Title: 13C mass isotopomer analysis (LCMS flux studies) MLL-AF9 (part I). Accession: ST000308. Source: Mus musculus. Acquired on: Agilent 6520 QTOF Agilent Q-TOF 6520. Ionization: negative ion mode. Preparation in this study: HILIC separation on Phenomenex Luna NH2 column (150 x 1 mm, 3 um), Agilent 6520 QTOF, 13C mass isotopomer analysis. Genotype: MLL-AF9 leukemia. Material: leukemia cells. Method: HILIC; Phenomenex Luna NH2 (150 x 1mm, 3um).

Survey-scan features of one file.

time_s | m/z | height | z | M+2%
445 | 381.109 | 8.3e3 | - | -
447 | 579.501 | 1.0e4 | - | -
449 | 249.020 | 1.9e4 | 1 | 9
450 | 124.007 | 5.9e5 | 1 | 5
450 | 575.483 | 3.9e4 | - | -
450 | 271.003 | 2.3e4 | 1 | 11
450 | 577.495 | 1.2e4 | - | -
450 | 499.050 | 1.1e4 | - | -
450 | 521.033 | 5.6e3 | 1 | 23
451 | 676.459 | 7.7e3 | 1 | 59
451 | 841.567 | 6.6e3 | - | -
455 | 572.481 | 2.6e5 | 1 | 41
456 | 580.504 | 1.4e4 | - | -
456 | 582.510 | 9.2e3 | - | -
457 | 181.965 | 6.3e3 | - | -
458 | 576.490 | 2.6e4 | - | -
459 | 581.507 | 7.4e3 | - | -
460 | 578.498 | 1.9e4 | - | -
460 | 837.540 | 1.8e4 | - | -
460 | 810.521 | 7.0e3 | 1 | -
460 | 864.561 | 6.3e3 | 1 | -
461 | 862.554 | 4.3e4 | - | -
464 | 809.519 | 1.4e4 | - | -
465 | 863.557 | 1.9e4 | - | -
466 | 838.543 | 6.3e3 | - | -
469 | 752.537 | 1.7e4 | - | -
469 | 802.570 | 8.1e3 | - | -
473 | 753.540 | 8.4e3 | - | -
476 | 754.535 | 7.8e3 | - | -
479 | 861.550 | 8.7e4 | - | -
485 | 887.560 | 2.1e4 | - | -
486 | 647.465 | 1.1e4 | 1 | -
488 | 888.572 | 1.0e4 | - | -
490 | 782.504 | 1.4e4 | 1 | -
490 | 673.481 | 6.7e3 | - | -
491 | 659.541 | 1.3e4 | 1 | 44
491 | 780.548 | 8.7e3 | - | -
491 | 258.920 | 7.9e3 | - | -
492 | 808.521 | 6.6e3 | - | -
493 | 775.549 | 3.5e4 | 1 | 20
494 | 367.243 | 9.4e3 | 1 | 47
494 | 821.559 | 7.7e3 | - | -
497 | 300.038 | 1.8e5 | 1 | 7
497 | 118.050 | 2.6e4 | - | -
499 | 216.067 | 1.4e4 | - | -
501 | 218.075 | 8.7e3 | 1 | -
503 | 298.988 | 6.1e3 | - | -
504 | 223.018 | 1.5e4 | - | -
504 | 225.024 | 6.1e3 | 1 | -
505 | 221.011 | 1.2e4 | 1 | -
506 | 186.112 | 1.5e4 | - | -
508 | 191.054 | 1.2e4 | - | -
509 | 189.048 | 3.8e4 | 1 | -
509 | 187.041 | 3.2e4 | - | -
509 | 732.481 | 2.6e4 | 1 | -
509 | 188.049 | 1.4e4 | - | -
509 | 186.044 | 7.9e3 | - | -
513 | 759.500 | 1.3e4 | 1 | -
516 | 758.497 | 2.7e4 | - | -
516 | 784.513 | 8.4e3 | - | -
522 | 738.507 | 1.5e4 | - | -
524 | 764.529 | 9.2e3 | - | -
527 | 688.492 | 8.4e3 | - | -
528 | 127.050 | 7.3e4 | - | -
528 | 778.553 | 1.6e4 | - | -
528 | 109.040 | 7.1e3 | - | -
529 | 765.542 | 5.5e3 | - | -
530 | 145.061 | 8.4e5 | 1 | 1
530 | 746.513 | 9.4e3 | - | -
530 | 739.511 | 7.3e3 | - | -
530 | 804.565 | 7.0e3 | 1 | 58
531 | 203.019 | 1.5e4 | 1 | -
531 | 779.556 | 7.8e3 | - | -
538 | 524.298 | 4.9e4 | 1 | 6
539 | 325.032 | 1.1e4 | 1 | 48
542 | 249.031 | 6.3e3 | - | -
546 | 501.098 | 6.3e3 | - | -
552 | 218.102 | 2.6e4 | - | -
558 | 714.507 | 1.4e4 | 1 | -
559 | 496.266 | 6.7e3 | 1 | -
561 | 838.397 | 9.8e3 | 1 | -
563 | 128.034 | 2.6e5 | - | -
566 | 129.038 | 1.6e4 | - | -
568 | 178.050 | 9.0e3 | - | -
569 | 996.013 | 1.4e4 | 1 | -
569 | 805.987 | 6.4e3 | - | -
571 | 444.131 | 6.0e3 | - | -
573 | 114.020 | 1.8e4 | - | -
574 | 131.045 | 1.4e5 | 1 | 2
575 | 113.035 | 2.7e4 | - | -
578 | 834.529 | 1.7e4 | - | -
580 | 194.038 | 1.0e4 | - | -
583 | 192.032 | 2.3e4 | - | -
583 | 146.047 | 5.9e3 | - | -
584 | 740.521 | 7.4e3 | - | -
592 | 154.061 | 2.5e4 | 1 | -
592 | 673.480 | 6.7e3 | - | -
593 | 217.081 | 1.3e4 | - | -
593 | 647.464 | 1.0e4 | - | -
594 | 219.090 | 1.2e4 | - | -
595 | 249.032 | 6.9e3 | - | -
596 | 203.066 | 8.4e3 | - | -
599 | 187.071 | 2.1e4 | 1 | -
604 | 722.512 | 1.3e4 | - | -
606 | 173.056 | 5.6e3 | - | -
609 | 247.040 | 1.3e4 | - | -
611 | 214.047 | 2.8e4 | - | -
613 | 256.088 | 5.8e3 | - | -
617 | 256.092 | 5.9e3 | 1 | -
623 | 135.029 | 1.5e4 | - | -
629 | 794.547 | 1.3e4 | - | -
629 | 723.514 | 6.7e3 | - | -
635 | 796.547 | 6.7e3 | 1 | -
636 | 810.528 | 7.5e3 | 1 | -
637 | 795.550 | 7.0e3 | - | -
670 | 245.042 | 1.3e4 | - | -
674 | 59.014 | 7.6e3 | - | -
675 | 818.590 | 6.1e3 | - | -
677 | 268.800 | 7.8e3 | - | -
683 | 141.016 | 2.7e4 | - | -
684 | 151.025 | 3.1e4 | 1 | -
684 | 92.927 | 5.6e3 | - | -
687 | 330.918 | 7.8e3 | - | -
700 | 245.042 | 2.1e4 | 1 | -
702 | 286.911 | 5.6e3 | - | -
705 | 195.049 | 3.7e4 | 1 | 3
710 | 257.924 | 5.7e3 | - | -
711 | 258.920 | 2.2e4 | - | -
716 | 310.104 | 5.8e3 | 1 | -
717 | 308.097 | 1.8e4 | 1 | -
722 | 195.050 | 1.9e4 | 1 | 3
722 | 760.512 | 6.1e3 | - | -
724 | 290.087 | 1.5e4 | 1 | -
741 | 249.032 | 5.7e3 | - | -
742 | 287.052 | 1.6e4 | - | -
742 | 111.020 | 7.9e3 | - | -
750 | 193.035 | 1.4e4 | 1 | 20
756 | 173.103 | 3.4e4 | - | -
757 | 167.020 | 2.4e4 | 1 | -
757 | 131.082 | 7.5e3 | - | -
767 | 172.957 | 1.2e4 | - | -
767 | 336.897 | 6.6e3 | - | -
767 | 333.059 | 5.6e3 | - | -
770 | 217.002 | 9.0e3 | 1 | -
772 | 232.923 | 1.6e4 | - | -
773 | 208.933 | 1.2e4 | - | -
773 | 312.907 | 7.9e3 | - | -
773 | 154.946 | 6.1e3 | - | -
781 | 189.987 | 9.9e3 | 1 | 44
781 | 88.040 | 8.2e3 | 1 | -
781 | 205.953 | 6.2e3 | - | -
782 | 132.029 | 3.1e5 | 1 | 8
782 | 287.048 | 2.9e4 | 1 | 18
782 | 115.003 | 1.9e4 | - | -
782 | 114.019 | 8.1e3 | - | -
785 | 301.063 | 2.0e4 | 1 | 18
789 | 150.057 | 6.1e3 | 1 | -
790 | 146.045 | 1.0e6 | 1 | 9
790 | 128.034 | 1.4e5 | 1 | 10
790 | 315.080 | 4.8e4 | 1 | 22
790 | 168.026 | 1.9e4 | - | -
790 | 331.047 | 1.5e4 | 1 | 26
790 | 102.055 | 1.1e4 | 1 | 4
790 | 337.061 | 1.1e4 | 1 | 26
791 | 204.003 | 2.7e4 | 1 | 47
791 | 353.028 | 6.8e3 | - | -
795 | 219.970 | 6.3e3 | 1 | -
797 | 786.528 | 5.8e3 | - | -
801 | 519.109 | 9.1e3 | 1 | 57
804 | 441.131 | 2.3e4 | 1 | -
807 | 325.032 | 6.7e3 | - | -
809 | 540.052 | 2.7e4 | 1 | 25
812 | 523.076 | 2.4e4 | 1 | 42
813 | 443.129 | 1.0e4 | - | -
832 | 172.957 | 1.3e4 | - | -
832 | 336.897 | 6.8e3 | 1 | -
833 | 154.946 | 7.0e3 | - | -
834 | 312.908 | 7.7e3 | - | -
835 | 217.002 | 7.9e3 | - | -
837 | 208.933 | 1.1e4 | - | -
840 | 232.924 | 1.3e4 | - | -
841 | 903.964 | 8.0e3 | - | -
843 | 312.907 | 7.9e3 | 1 | -
845 | 903.462 | 8.9e3 | 1 | -
849 | 257.924 | 7.1e3 | - | -
850 | 258.920 | 2.8e4 | - | -
851 | 616.234 | 1.6e4 | - | -
851 | 618.233 | 6.3e3 | 1 | -
851 | 259.920 | 5.5e3 | - | -
852 | 330.918 | 9.3e3 | 1 | 49
853 | 634.244 | 1.2e4 | - | -
854 | 636.239 | 5.6e3 | - | -
856 | 445.052 | 1.8e4 | 1 | 9
857 | 289.114 | 3.4e4 | 1 | 9
860 | 249.050 | 1.7e4 | - | -
861 | 218.034 | 1.4e4 | 1 | -
862 | 168.042 | 5.0e4 | 1 | 1
863 | 242.078 | 5.4e3 | - | -
864 | 247.040 | 1.1e4 | - | -
870 | 409.234 | 6.5e3 | 1 | -
